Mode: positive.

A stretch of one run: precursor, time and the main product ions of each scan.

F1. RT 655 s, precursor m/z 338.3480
mz:
67.0567; 69.0733; 71.0889; 72.0853; 77.0280; 77.0405; 79.0574; 81.0738; 83.0516; 83.0889; 85.0676; 85.1057; 86.0633; 91.0569; 93.0730; 94.0682; 94.0755; 94.0783; 95.0892; 96.0896; 97.0679; 97.1050; 100.0802; 100.1137; 105.0747; 107.0891; 109.1042; 111.1209; 114.0909; 121.1057; 123.1204; 125.0998; 135.1208; 149.1379; 296.3420; 320.3372
Relative intensity:
204; 482; 146; 107; 74; 277; 413; 502; 87; 999; 86; 129; 138; 367; 590; 85; 74; 62; 665; 122; 352; 654; 362; 61; 89; 440; 327; 134; 138; 471; 62; 132; 410; 210; 61; 79

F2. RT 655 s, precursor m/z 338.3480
mz:
67.0594; 69.0734; 71.0895; 72.0846; 77.0419; 79.0580; 81.0744; 82.0749; 83.0536; 83.0903; 84.0907; 85.1054; 86.0650; 86.0997; 91.0577; 93.0738; 94.0776; 95.0889; 97.0691; 97.1050; 100.0797; 105.0744; 107.0902; 109.1046; 110.1016; 111.0851; 111.1184; 114.0944; 121.1042; 125.0990; 135.1207; 139.1146; 149.1392; 153.1318; 163.1521; 296.3492
Relative intensity:
118; 669; 279; 152; 267; 762; 583; 92; 210; 595; 114; 204; 306; 117; 498; 999; 192; 947; 426; 931; 224; 108; 802; 539; 115; 114; 398; 89; 496; 186; 531; 88; 161; 110; 88; 154

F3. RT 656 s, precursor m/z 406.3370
mz:
119.0881; 128.9570; 150.0909; 161.0495; 164.1105; 177.0423; 178.1255; 223.1124; 246.1069; 266.1807; 286.8506; 298.1268; 298.2608; 301.9555; 360.3331; 361.3315; 362.3347; 406.3416
Relative intensity:
71; 61; 54; 66; 134; 57; 61; 52; 68; 68; 52; 52; 146; 115; 999; 349; 160; 68

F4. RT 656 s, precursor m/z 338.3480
mz:
55.0529; 67.0560; 69.0726; 71.0893; 77.0419; 79.0563; 81.0720; 83.0515; 83.0889; 85.1018; 86.0618; 86.1002; 91.0560; 92.0578; 93.0730; 95.0883; 97.0680; 97.1047; 98.1046; 100.0787; 105.0716; 107.0894; 108.0936; 109.1049; 109.1260; 111.0868; 111.1197; 114.0940; 121.1054; 123.1158; 125.1004; 128.1107; 135.1203; 149.1368; 213.1292; 296.3323
Relative intensity:
77; 181; 449; 124; 315; 559; 668; 100; 999; 258; 159; 94; 366; 93; 691; 686; 454; 803; 103; 277; 73; 572; 89; 189; 91; 195; 151; 88; 464; 74; 104; 75; 476; 308; 83; 104

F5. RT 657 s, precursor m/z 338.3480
mz:
55.0548; 67.0574; 69.0716; 71.0883; 77.0393; 79.0576; 81.0721; 83.0513; 83.0878; 84.0860; 85.1061; 91.0565; 93.0727; 95.0886; 96.0831; 96.0954; 97.0681; 97.1054; 98.1075; 100.0787; 100.1158; 107.0905; 109.1056; 110.1104; 111.0835; 111.1167; 114.0942; 121.1053; 123.1198; 125.1006; 125.1295; 128.1473; 135.1219; 139.1148; 149.1333; 296.3402
Relative intensity:
102; 105; 507; 86; 401; 462; 598; 266; 999; 109; 259; 375; 989; 960; 98; 112; 556; 787; 121; 253; 91; 580; 319; 85; 393; 227; 193; 556; 126; 146; 105; 102; 141; 99; 159; 192

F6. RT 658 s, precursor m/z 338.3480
mz:
67.0575; 69.0732; 71.0506; 71.0916; 72.0849; 77.0429; 79.0580; 81.0726; 83.0523; 83.0878; 84.0939; 85.1022; 86.0975; 91.0579; 93.0725; 94.0757; 95.0886; 96.0967; 97.0675; 97.1045; 98.1101; 100.0802; 100.1090; 107.0894; 109.1016; 110.1079; 111.0843; 111.1232; 114.0981; 121.1045; 123.1215; 125.1000; 135.1201; 149.1367; 296.3370; 338.3509
Relative intensity:
307; 287; 72; 62; 73; 181; 310; 349; 106; 999; 44; 94; 60; 249; 690; 73; 735; 51; 343; 583; 89; 249; 58; 541; 376; 54; 297; 49; 125; 232; 72; 115; 237; 47; 51; 55

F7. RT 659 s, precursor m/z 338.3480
mz:
67.0596; 69.0725; 72.0477; 72.0828; 77.0427; 79.0557; 81.0722; 82.0761; 83.0508; 83.0891; 85.1045; 86.0618; 86.1005; 91.0592; 93.0719; 95.0877; 96.0818; 97.0669; 97.1045; 98.1074; 100.0790; 107.0889; 108.0931; 109.1041; 111.0841; 111.1189; 114.0968; 121.1059; 123.1166; 125.0996; 128.1099; 135.1222; 139.1151; 149.1358; 163.1562; 296.3360
Relative intensity:
167; 480; 106; 113; 226; 533; 841; 79; 305; 973; 226; 92; 71; 275; 751; 602; 149; 318; 999; 83; 308; 736; 101; 284; 261; 108; 92; 459; 113; 112; 119; 366; 85; 149; 103; 144

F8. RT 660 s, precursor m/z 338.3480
mz:
55.0558; 67.0564; 69.0741; 71.0883; 77.0394; 79.0587; 81.0734; 83.0521; 83.0881; 85.1052; 86.0651; 86.0994; 91.0566; 93.0735; 94.0753; 95.0889; 96.0897; 97.0684; 97.1044; 97.9232; 98.1056; 100.0776; 100.1138; 105.0731; 107.0876; 109.1043; 111.0836; 111.1210; 114.0937; 121.1053; 123.1339; 125.0992; 128.1110; 135.1210; 149.1357; 296.3377
Relative intensity:
163; 169; 495; 108; 78; 486; 504; 72; 799; 235; 86; 135; 288; 981; 167; 999; 58; 582; 957; 130; 174; 264; 79; 72; 583; 225; 332; 155; 80; 510; 62; 204; 149; 468; 366; 134

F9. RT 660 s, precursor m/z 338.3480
mz:
55.0576; 67.0559; 69.0723; 70.0731; 71.0887; 79.0571; 81.0740; 83.0506; 83.0888; 85.1081; 86.0639; 91.0567; 93.0730; 95.0890; 97.0673; 97.1046; 98.1086; 100.0755; 100.1097; 107.0876; 109.1049; 111.0821; 114.0944; 121.1036; 122.1087; 123.1231; 125.0997; 126.1048; 135.1207; 137.1374; 149.1360; 163.1458; 227.8790; 236.9233; 256.1280; 296.3463
Relative intensity:
150; 341; 346; 218; 87; 374; 999; 142; 748; 98; 98; 221; 993; 762; 341; 703; 91; 175; 156; 646; 160; 211; 180; 460; 103; 197; 208; 114; 476; 86; 180; 169; 83; 103; 97; 79

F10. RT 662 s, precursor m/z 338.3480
mz:
67.0592; 69.0731; 72.0835; 77.0427; 79.0578; 81.0728; 82.0741; 83.0893; 83.9821; 84.0928; 85.1032; 86.0593; 86.1007; 91.0575; 93.0736; 94.0780; 95.0890; 96.0908; 97.0697; 97.1048; 100.0777; 100.1141; 105.0689; 107.0861; 109.1053; 110.1126; 111.0831; 111.1212; 114.0954; 121.1057; 123.1191; 125.0993; 135.1209; 139.1099; 149.1352; 196.1817
Relative intensity:
196; 708; 93; 234; 594; 987; 166; 843; 82; 96; 228; 365; 82; 486; 660; 83; 902; 172; 310; 869; 448; 140; 223; 999; 380; 78; 179; 298; 140; 530; 104; 161; 277; 83; 182; 74

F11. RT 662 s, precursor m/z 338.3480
mz:
67.0570; 69.0722; 71.0871; 77.0423; 79.0547; 81.0724; 83.0545; 83.0894; 85.1054; 91.0574; 93.0731; 94.0740; 95.0893; 97.0684; 97.1048; 98.0721; 100.0797; 105.0787; 107.0905; 109.1014; 109.1104; 111.0832; 111.1183; 114.0969; 121.1055; 125.1009; 128.1090; 135.1184; 136.1277; 149.1356; 163.1560; 171.2082; 205.1979; 296.3265; 297.3403; 300.2929
Relative intensity:
84; 456; 197; 192; 236; 765; 117; 735; 65; 476; 999; 95; 717; 529; 919; 74; 219; 125; 821; 72; 106; 355; 124; 109; 406; 110; 90; 151; 65; 163; 112; 108; 79; 173; 74; 76

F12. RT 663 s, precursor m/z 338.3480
mz:
67.0566; 69.0731; 71.0890; 72.0816; 77.0404; 79.0577; 81.0723; 83.0889; 86.0638; 86.0945; 86.1045; 91.0555; 93.0728; 95.0894; 96.0859; 97.0672; 97.1046; 98.1095; 100.0795; 103.0543; 105.0742; 107.0899; 109.0161; 109.1032; 111.0828; 111.1196; 114.0935; 121.1056; 122.1073; 123.1176; 135.1211; 139.1164; 149.1315; 150.1380; 265.0206; 296.3370
Relative intensity:
82; 426; 59; 92; 83; 417; 377; 691; 134; 50; 62; 218; 589; 999; 47; 316; 752; 63; 254; 117; 91; 735; 91; 298; 121; 180; 162; 154; 73; 48; 250; 75; 116; 70; 58; 70

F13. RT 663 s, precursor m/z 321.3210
mz:
71.0505; 71.0872; 77.0109; 77.0430; 79.0602; 81.0666; 82.0732; 83.0895; 85.1104; 86.0556; 88.0790; 91.0559; 93.0697; 94.0778; 95.0927; 99.0791; 102.0953; 116.1100; 124.0879; 130.1272; 134.0727; 144.1350; 165.1401; 186.1850; 205.0248; 210.0793; 219.0507; 238.1134; 248.9946; 249.2258; 249.9988; 250.9726; 264.1512; 265.0284; 267.0217; 284.3018
Relative intensity:
42; 41; 46; 44; 88; 62; 41; 81; 76; 113; 159; 76; 69; 55; 251; 41; 41; 103; 67; 44; 41; 48; 41; 55; 106; 41; 50; 53; 313; 51; 51; 44; 44; 125; 85; 999

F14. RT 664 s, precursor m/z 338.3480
mz:
55.0516; 67.0557; 69.0733; 71.0885; 77.0421; 79.0557; 81.0730; 83.0512; 83.0889; 85.1048; 86.1008; 91.0582; 93.0733; 95.0882; 97.0681; 97.1041; 98.1086; 100.0764; 107.0901; 109.0931; 109.1074; 111.0815; 114.0950; 121.1046; 123.1208; 125.0995; 128.1121; 135.1223; 139.1183; 149.1369; 163.1508; 250.9836; 265.0224; 281.0600; 296.3413; 338.3522
Relative intensity:
91; 251; 521; 113; 185; 548; 346; 120; 856; 80; 131; 300; 999; 827; 407; 585; 98; 367; 385; 79; 163; 231; 153; 377; 129; 218; 126; 205; 84; 97; 180; 90; 280; 114; 128; 98

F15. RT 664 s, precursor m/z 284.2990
mz:
55.0574; 69.0725; 70.0671; 71.0880; 74.0623; 75.0624; 86.0646; 88.0790; 89.0820; 91.0525; 96.0833; 97.0672; 97.1081; 100.0789; 102.0948; 103.1013; 106.0883; 106.0956; 107.0682; 116.1113; 122.0445; 122.0879; 125.1000; 130.1257; 138.9561; 156.9673; 158.1701; 172.1664; 172.2225; 180.0191; 186.1830; 200.2057; 224.9099; 252.9496; 270.2855; 284.3025
Relative intensity:
58; 82; 119; 75; 194; 75; 40; 999; 69; 111; 58; 41; 75; 78; 638; 90; 60; 55; 44; 269; 53; 70; 40; 75; 154; 78; 44; 43; 38; 60; 104; 63; 47; 56; 72; 511

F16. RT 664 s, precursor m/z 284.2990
mz:
67.0583; 70.0688; 74.0617; 77.0354; 81.0711; 83.0883; 85.0718; 85.1036; 86.0650; 86.1075; 88.0787; 89.0882; 91.0600; 95.0840; 95.0927; 96.0824; 97.0646; 97.1114; 102.0951; 105.0729; 106.0857; 106.0976; 107.0860; 116.1101; 117.1173; 130.1308; 133.1332; 138.9566; 144.1464; 173.0782; 180.0184; 186.1924; 228.2320; 250.9693; 270.2815; 284.2991
Relative intensity:
40; 84; 156; 42; 39; 61; 59; 55; 74; 30; 750; 33; 33; 61; 48; 77; 46; 126; 294; 58; 43; 70; 95; 135; 33; 69; 47; 155; 82; 40; 49; 42; 37; 31; 80; 999

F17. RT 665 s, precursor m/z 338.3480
mz:
67.0560; 69.0714; 71.0883; 72.0802; 79.0484; 79.0589; 81.0732; 83.0557; 83.0880; 85.1055; 86.0657; 91.0576; 93.0736; 95.0880; 97.0669; 97.1032; 98.1082; 100.0806; 100.1124; 107.0887; 109.1037; 111.0876; 111.1165; 114.0945; 121.1042; 135.1223; 136.1174; 139.1160; 207.0342; 248.9945; 249.9974; 250.9924; 265.0263; 266.0262; 267.0189; 281.0542
Relative intensity:
130; 416; 165; 165; 132; 253; 642; 138; 953; 294; 238; 294; 599; 589; 494; 799; 179; 237; 147; 347; 360; 136; 124; 226; 252; 130; 130; 171; 194; 945; 141; 327; 999; 142; 193; 266

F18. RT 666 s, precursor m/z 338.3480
mz:
69.0726; 73.0516; 77.0434; 79.0570; 81.0721; 83.0899; 85.1046; 86.0643; 91.0556; 93.0731; 95.0894; 95.9126; 97.0685; 97.0932; 97.1034; 100.0801; 107.0875; 109.1049; 111.0853; 114.0961; 121.1052; 135.1219; 139.1166; 149.1361; 163.1599; 191.0096; 207.0368; 248.9943; 249.9924; 250.9893; 265.0237; 266.0273; 267.0146; 268.9843; 281.0559; 296.3358
Relative intensity:
311; 125; 99; 423; 379; 711; 175; 178; 166; 405; 568; 194; 140; 194; 259; 194; 385; 217; 175; 263; 237; 209; 118; 123; 173; 209; 169; 999; 299; 106; 654; 144; 166; 102; 812; 121

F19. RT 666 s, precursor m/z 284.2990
mz:
69.0727; 71.0500; 71.0914; 72.0852; 74.0640; 75.9391; 79.0596; 81.0737; 83.0516; 84.0849; 85.0643; 86.0595; 86.0750; 88.0794; 93.0727; 95.0889; 96.0894; 97.0737; 97.1030; 102.0945; 103.0960; 106.0899; 116.1091; 117.1166; 123.1262; 130.0804; 130.1275; 141.0614; 156.9690; 163.9788; 172.1750; 185.1462; 250.0038; 268.2730; 270.1340; 284.3005
Relative intensity:
61; 55; 52; 76; 297; 47; 60; 167; 54; 33; 32; 55; 31; 999; 86; 69; 31; 87; 128; 493; 67; 254; 216; 86; 31; 36; 59; 95; 66; 41; 35; 41; 52; 68; 32; 910

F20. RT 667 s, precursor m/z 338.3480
mz:
67.0548; 69.0738; 72.0842; 77.0397; 79.0561; 81.0747; 83.0883; 84.0899; 91.0567; 93.0758; 95.0900; 97.0697; 97.1049; 100.0740; 100.1121; 107.0872; 109.1039; 111.0824; 114.0911; 121.1062; 125.1012; 135.1228; 149.1366; 190.9996; 192.9841; 205.0228; 207.0302; 248.9914; 249.9962; 250.9960; 265.0206; 266.0313; 267.0126; 281.0556; 282.0461; 283.0522
Relative intensity:
348; 437; 215; 153; 497; 281; 823; 144; 305; 416; 711; 177; 476; 150; 184; 177; 271; 144; 192; 153; 204; 198; 217; 227; 183; 145; 360; 702; 225; 163; 814; 245; 141; 999; 143; 177

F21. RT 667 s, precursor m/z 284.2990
mz:
57.0756; 69.0681; 69.0751; 74.0592; 83.0531; 83.0849; 84.0844; 85.1048; 86.0976; 87.0669; 88.0788; 91.0574; 93.0765; 95.0896; 97.1019; 100.0784; 102.0927; 102.1137; 103.0898; 106.0902; 107.0869; 116.1111; 124.0929; 138.9609; 157.9658; 161.0863; 172.1758; 182.0111; 186.1815; 197.0611; 214.2196; 215.2249; 249.0018; 250.9718; 267.0042; 284.3000
Relative intensity:
44; 85; 70; 209; 89; 215; 52; 85; 66; 71; 999; 44; 47; 68; 132; 133; 848; 59; 44; 261; 70; 373; 62; 46; 46; 46; 81; 52; 44; 46; 46; 49; 57; 57; 62; 941

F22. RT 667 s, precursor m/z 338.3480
mz:
69.0712; 77.0407; 79.0563; 81.0717; 83.0890; 84.0838; 85.1052; 86.0619; 86.1006; 91.0559; 93.0715; 95.0887; 97.0683; 97.1037; 100.0774; 100.1112; 107.0865; 109.1053; 111.0834; 114.0882; 121.1034; 125.0973; 135.1191; 191.0043; 207.0369; 225.0480; 248.9954; 250.9610; 250.9934; 254.2910; 265.0267; 281.0547; 282.0578; 282.8321; 283.0468; 338.3522
Relative intensity:
130; 135; 378; 530; 999; 138; 98; 93; 157; 170; 419; 522; 623; 504; 171; 80; 305; 137; 456; 130; 267; 229; 232; 98; 273; 81; 670; 178; 199; 77; 479; 744; 319; 233; 150; 88

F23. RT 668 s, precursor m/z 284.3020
mz:
70.0714; 71.0533; 71.0898; 74.0616; 79.0570; 81.0730; 82.0778; 85.0981; 86.0656; 88.0791; 93.0703; 95.0274; 95.0863; 95.0940; 97.0675; 100.0720; 100.1148; 102.0957; 105.0497; 106.0881; 114.0899; 121.0990; 134.1044; 138.9543; 156.9628; 163.1527; 173.0886; 181.0125; 187.1896; 192.0193; 200.2143; 212.2366; 218.1089; 240.2861; 278.3376; 284.2997
Relative intensity:
52; 91; 99; 266; 52; 165; 103; 50; 68; 999; 97; 50; 163; 50; 56; 89; 58; 500; 54; 431; 50; 56; 48; 95; 135; 58; 50; 56; 50; 54; 48; 48; 50; 50; 79; 733

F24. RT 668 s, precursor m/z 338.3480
mz:
69.0722; 71.0884; 73.0495; 79.0577; 81.0714; 83.0866; 85.1056; 86.1061; 91.0547; 93.0728; 95.0886; 97.0640; 97.1038; 97.1149; 100.0798; 107.0872; 109.1031; 110.1043; 111.0857; 114.1020; 121.1049; 125.0964; 135.1296; 175.0827; 190.9999; 195.0101; 207.0400; 222.9414; 234.9785; 248.9936; 250.9855; 265.0225; 266.0280; 267.0303; 281.0568; 282.0513
Relative intensity:
574; 83; 81; 347; 706; 999; 247; 209; 119; 661; 692; 107; 952; 136; 288; 799; 114; 124; 188; 185; 687; 464; 105; 209; 114; 90; 114; 257; 86; 766; 314; 811; 164; 107; 652; 188

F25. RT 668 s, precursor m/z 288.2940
mz:
68.0500; 70.0690; 71.0884; 80.0652; 86.1111; 88.0788; 102.0863; 106.0905; 119.0871; 132.9811; 139.9634; 151.1285; 179.0008; 181.0166; 181.9860; 203.0048; 205.0287; 221.1235; 227.2015; 228.1059; 244.2716; 270.2828; 288.2969
Relative intensity:
53; 251; 109; 81; 53; 999; 79; 218; 53; 58; 74; 165; 128; 58; 56; 51; 70; 51; 51; 67; 51; 232; 235

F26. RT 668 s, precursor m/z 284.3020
mz:
55.0548; 57.0687; 70.0686; 71.0473; 71.0884; 72.0473; 74.0621; 77.0455; 79.0521; 81.0727; 83.0554; 85.1049; 88.0785; 93.0728; 93.0809; 95.0660; 102.0957; 106.0878; 114.0934; 116.1105; 134.1118; 140.1118; 145.1510; 148.0858; 149.1362; 156.9716; 158.1593; 187.1986; 192.9849; 198.0337; 208.0214; 216.0887; 241.2464; 268.2755; 270.2854; 284.3045
Relative intensity:
60; 149; 218; 117; 96; 76; 83; 57; 197; 165; 307; 57; 999; 133; 80; 67; 291; 349; 69; 188; 87; 64; 119; 78; 71; 131; 60; 92; 60; 64; 69; 60; 92; 67; 76; 222

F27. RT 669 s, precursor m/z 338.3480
mz:
55.0598; 67.0581; 69.0722; 73.0531; 77.0427; 79.0570; 81.0709; 83.0897; 85.1014; 86.0554; 91.0565; 93.0736; 95.0889; 97.0686; 97.1049; 100.0771; 102.0882; 107.0871; 109.1040; 111.0816; 121.1058; 122.1088; 125.0899; 125.1030; 135.1177; 149.1393; 184.2162; 207.0430; 224.0875; 248.9891; 249.9858; 250.9793; 265.0034; 265.0393; 281.0527; 296.3377
Relative intensity:
108; 191; 999; 175; 307; 417; 379; 206; 291; 417; 207; 564; 787; 345; 440; 279; 131; 440; 223; 147; 300; 126; 151; 131; 223; 300; 110; 235; 160; 270; 130; 189; 110; 247; 140; 131

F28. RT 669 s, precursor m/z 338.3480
mz:
67.0604; 69.0746; 70.0753; 77.0409; 79.0568; 81.0733; 83.0533; 83.0881; 85.1018; 91.0568; 93.0707; 95.0884; 97.0672; 97.1055; 98.0982; 100.0780; 100.1164; 101.0856; 107.0873; 109.1045; 111.0809; 111.1197; 114.0932; 121.1065; 123.1167; 128.1138; 128.1450; 135.1200; 151.1505; 192.9884; 207.0363; 248.9960; 249.9959; 254.2895; 265.0201; 282.0572
Relative intensity:
235; 966; 149; 276; 272; 399; 147; 999; 328; 447; 632; 677; 328; 493; 173; 310; 125; 111; 485; 421; 545; 330; 240; 401; 153; 167; 93; 282; 91; 105; 157; 95; 87; 173; 159; 171

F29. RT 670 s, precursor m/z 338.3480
mz:
67.0571; 69.0740; 70.0756; 71.0883; 77.0419; 79.0570; 80.0602; 81.0732; 82.0769; 83.0888; 84.0874; 85.1085; 86.0944; 86.1041; 91.0559; 93.0742; 95.0862; 97.0668; 97.1047; 100.0801; 105.0674; 107.0856; 109.1066; 111.0835; 112.1238; 114.0862; 114.1004; 121.1026; 123.1182; 135.1195; 139.1111; 149.1321; 163.1541; 248.9855; 248.9986; 281.3084
Relative intensity:
344; 129; 172; 516; 179; 378; 163; 999; 259; 677; 112; 131; 180; 177; 815; 552; 691; 241; 863; 224; 108; 994; 330; 127; 163; 148; 155; 303; 244; 179; 110; 146; 194; 198; 222; 120

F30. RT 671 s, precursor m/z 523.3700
mz:
83.0621; 96.0911; 137.0850; 140.0837; 144.1025; 154.9858; 166.0428; 171.1086; 197.1165; 211.0951; 211.1108; 212.1001; 246.1462; 267.1152; 268.0768; 283.2653; 300.3535; 302.2216; 310.3506; 313.2973; 314.8673; 341.0159; 352.2972; 355.0591; 359.1364; 407.7917; 420.8217; 439.2041; 439.3132; 507.3180; 523.3683
Relative intensity:
54; 47; 47; 229; 54; 45; 54; 47; 64; 56; 59; 45; 49; 161; 45; 51; 51; 56; 54; 54; 58; 62; 74; 68; 45; 45; 76; 49; 45; 49; 999

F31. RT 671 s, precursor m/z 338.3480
mz:
67.0560; 69.0728; 71.0908; 73.0485; 77.0401; 79.0571; 81.0739; 83.0805; 83.0883; 84.0843; 85.1046; 91.0592; 92.0595; 93.0731; 95.0874; 96.0863; 97.0690; 97.1040; 100.0755; 100.0842; 105.0727; 107.0883; 109.1057; 111.0801; 111.1186; 114.0969; 121.1058; 123.1240; 126.1311; 133.0994; 135.1213; 139.1191; 147.1243; 149.1342; 219.2170; 251.0274
Relative intensity:
158; 869; 228; 158; 452; 511; 680; 268; 535; 130; 302; 705; 228; 719; 863; 139; 710; 797; 144; 122; 158; 519; 391; 344; 130; 480; 999; 119; 100; 150; 621; 161; 103; 286; 108; 200

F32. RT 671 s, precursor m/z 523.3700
mz:
73.0502; 79.0619; 85.1072; 93.0756; 95.0861; 121.0376; 121.1075; 138.9965; 148.0458; 173.0783; 173.1597; 201.1609; 207.0355; 208.0315; 211.0903; 211.1048; 225.0372; 225.2734; 229.0974; 260.2047; 267.1177; 268.2683; 280.0930; 297.3464; 313.2693; 337.1863; 350.3271; 400.4336; 441.7965; 446.2739; 452.1400; 465.2376; 523.3675
Relative intensity:
40; 48; 36; 40; 80; 36; 41; 45; 38; 85; 78; 40; 75; 129; 39; 83; 38; 55; 38; 38; 38; 38; 48; 60; 166; 46; 40; 40; 38; 36; 36; 43; 999

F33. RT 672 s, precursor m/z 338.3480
mz:
67.0566; 69.0731; 71.0942; 72.0833; 77.0435; 79.0578; 81.0749; 83.0879; 85.1058; 86.0984; 91.0570; 93.0737; 95.0893; 97.0651; 97.1031; 100.0798; 105.0730; 107.0891; 108.0932; 109.1038; 111.0851; 111.1190; 112.0858; 114.0931; 119.0933; 121.1049; 135.1211; 136.1268; 140.1220; 149.1375; 163.1504; 168.1413; 227.1360; 235.0423; 248.9935; 261.8828
Relative intensity:
180; 474; 149; 132; 225; 703; 443; 999; 116; 116; 398; 470; 721; 222; 837; 269; 107; 405; 107; 245; 276; 167; 120; 225; 127; 389; 396; 113; 129; 211; 129; 136; 278; 271; 109; 129

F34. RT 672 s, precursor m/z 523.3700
mz:
94.0673; 107.0827; 107.0960; 109.1076; 158.9553; 189.0111; 191.1347; 192.9812; 192.9951; 211.0938; 225.0541; 232.1800; 251.0925; 252.2333; 258.9107; 261.9188; 267.1162; 267.1289; 270.3223; 282.0545; 282.1128; 283.2711; 298.3595; 299.3546; 300.0914; 313.1885; 322.1993; 323.9543; 327.0067; 338.8611; 362.1237; 422.2777; 513.0701; 523.3627
Relative intensity:
39; 39; 48; 64; 45; 78; 39; 68; 45; 46; 39; 75; 45; 53; 96; 48; 52; 57; 43; 45; 45; 41; 43; 107; 52; 48; 43; 52; 45; 39; 55; 39; 41; 999

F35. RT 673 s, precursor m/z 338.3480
mz:
55.0560; 69.0640; 69.0743; 77.0421; 79.0563; 81.0725; 83.0540; 83.0871; 84.0912; 85.1024; 86.0605; 91.0591; 93.0697; 93.8661; 95.0893; 96.0956; 97.0654; 97.1035; 100.1155; 105.0875; 107.0803; 107.0880; 109.1029; 111.0838; 111.1188; 114.0963; 121.1023; 121.1635; 122.1055; 123.1195; 135.1198; 136.1328; 149.1383; 170.1586; 198.1902; 333.3900
Relative intensity:
299; 118; 468; 126; 373; 503; 194; 999; 147; 230; 101; 103; 280; 74; 886; 99; 82; 823; 103; 158; 114; 360; 238; 320; 230; 168; 381; 88; 122; 114; 472; 103; 204; 78; 97; 80

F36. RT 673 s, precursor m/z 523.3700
mz:
70.0684; 121.0719; 121.1074; 135.0316; 147.0545; 164.9456; 175.0493; 180.0665; 180.0850; 205.1586; 211.0996; 212.2390; 228.1260; 239.2334; 267.1309; 270.3139; 281.1552; 293.2389; 294.3234; 299.0645; 305.1681; 313.2814; 339.6880; 346.2859; 360.2163; 369.3455; 385.1848; 402.3107; 414.3503; 479.4142; 505.3396; 505.3772; 523.3705
Relative intensity:
34; 42; 29; 40; 26; 27; 72; 29; 64; 28; 87; 26; 27; 27; 126; 67; 28; 27; 45; 32; 26; 71; 60; 32; 27; 32; 36; 26; 36; 41; 27; 69; 999

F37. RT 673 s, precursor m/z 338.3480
mz:
67.0591; 69.0730; 70.0770; 72.0858; 77.0460; 79.0570; 81.0751; 83.0549; 83.0866; 85.0672; 85.1041; 86.1001; 91.0555; 93.0727; 94.0759; 95.0868; 96.0760; 97.0697; 97.1041; 100.0747; 107.0903; 109.1052; 111.0798; 111.0864; 111.0915; 114.0952; 114.1298; 121.1064; 122.1060; 125.0912; 125.1030; 135.1232; 136.1220; 240.9155; 262.2594; 280.8869
Relative intensity:
78; 290; 62; 187; 157; 449; 205; 99; 746; 161; 147; 126; 186; 999; 96; 308; 71; 76; 354; 324; 339; 215; 80; 91; 72; 79; 72; 92; 46; 204; 50; 154; 82; 88; 60; 56

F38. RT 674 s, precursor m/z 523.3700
mz:
77.0435; 81.0724; 95.0925; 97.1015; 98.0672; 101.0725; 109.0672; 111.0419; 117.0757; 123.1230; 173.0822; 178.0114; 182.0869; 193.9838; 199.1764; 206.1012; 206.9802; 211.0965; 225.0388; 227.0492; 227.1151; 247.1218; 255.9659; 270.3204; 282.0508; 283.0526; 295.3322; 305.1635; 390.4248; 410.2845; 434.3326; 454.1960; 483.0233; 505.3567; 507.4388; 523.3702
Relative intensity:
40; 48; 43; 42; 37; 42; 78; 38; 37; 37; 62; 43; 55; 42; 43; 50; 38; 226; 38; 42; 58; 63; 42; 160; 38; 45; 38; 45; 48; 40; 43; 47; 117; 42; 47; 999

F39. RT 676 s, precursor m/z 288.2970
mz:
70.0673; 72.0836; 85.1036; 88.0794; 91.0498; 94.0729; 102.0416; 102.0973; 106.0886; 125.1525; 129.0503; 130.0670; 133.1089; 134.9818; 150.0665; 157.9662; 176.9898; 179.0735; 182.0114; 186.0824; 220.9662; 246.1029; 248.9971; 260.2689; 288.2954
Relative intensity:
161; 59; 109; 999; 192; 76; 50; 48; 538; 76; 72; 57; 63; 48; 50; 63; 50; 52; 57; 50; 67; 65; 72; 57; 404

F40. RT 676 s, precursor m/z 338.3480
mz:
67.0566; 69.0719; 79.0562; 81.0729; 83.0881; 84.0831; 86.0664; 91.0570; 93.0741; 95.0891; 96.0856; 97.0695; 97.1022; 98.1071; 100.0773; 107.0883; 109.0962; 109.1023; 109.1068; 111.0797; 111.1220; 114.0967; 121.0966; 121.1065; 123.1188; 130.1212; 135.1217; 153.8666; 163.1504; 207.0390; 248.9925; 250.0019; 265.0227; 278.8926; 281.0561; 282.0503
Relative intensity:
320; 485; 603; 562; 699; 142; 237; 322; 914; 999; 322; 501; 180; 195; 337; 852; 233; 292; 188; 142; 187; 370; 238; 379; 142; 240; 286; 147; 175; 167; 207; 507; 882; 207; 295; 137
